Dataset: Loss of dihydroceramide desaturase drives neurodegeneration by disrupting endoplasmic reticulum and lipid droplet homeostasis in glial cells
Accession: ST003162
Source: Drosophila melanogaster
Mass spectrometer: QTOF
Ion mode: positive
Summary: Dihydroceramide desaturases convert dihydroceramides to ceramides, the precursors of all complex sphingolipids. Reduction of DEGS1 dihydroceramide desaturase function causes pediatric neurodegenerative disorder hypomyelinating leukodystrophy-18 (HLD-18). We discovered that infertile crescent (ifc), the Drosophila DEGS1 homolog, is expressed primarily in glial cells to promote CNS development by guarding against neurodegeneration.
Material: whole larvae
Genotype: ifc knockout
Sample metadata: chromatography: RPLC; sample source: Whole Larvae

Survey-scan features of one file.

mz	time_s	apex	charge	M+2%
802.631	1120	2.3e3	1	-
607.546	1122	1.6e3	-	-
584.560	1122	2.1e3	1	-
606.543	1124	3.4e3	-	-
772.585	1124	4.2e3	1	20
794.568	1127	1.6e3	1	-
129.102	1129	1.5e3	-	-
657.485	1130	6.4e3	1	27
636.556	1131	7.5e3	1	-
603.496	1132	1.4e3	-	-
160.181	1135	2.6e3	-	-
760.585	1138	3.1e3	1	-
620.559	1144	1.5e3	1	-
605.475	1147	1.8e3	1	-
600.520	1148	1.8e3	-	-
816.646	1148	2.8e3	1	-
606.521	1150	1.6e3	1	-
590.548	1151	8.5e3	1	11
568.566	1151	8.5e3	1	-
652.671	1151	7.4e3	1	15
603.522	1151	1.5e3	-	-
587.548	1151	6.3e3	1	-
623.619	1152	2.0e3	-	-
732.586	1153	1.6e3	1	-
710.629	1154	2.5e3	1	-
696.613	1155	1.6e3	1	-
647.465	1155	8.1e3	1	17
596.597	1157	3.6e3	1	-
114.091	1159	1.4e3	-	-
673.481	1160	2.5e3	1	-
652.551	1160	4.6e3	1	-
657.506	1160	3.6e3	1	-
129.139	1163	1.7e3	-	-
591.496	1165	3.8e3	1	-
607.470	1165	1.5e3	-	-
774.601	1166	3.7e3	1	-
796.584	1166	1.4e3	1	-
769.595	1168	1.6e3	-	-
696.649	1169	1.8e3	-	-
577.519	1170	3.1e3	1	-
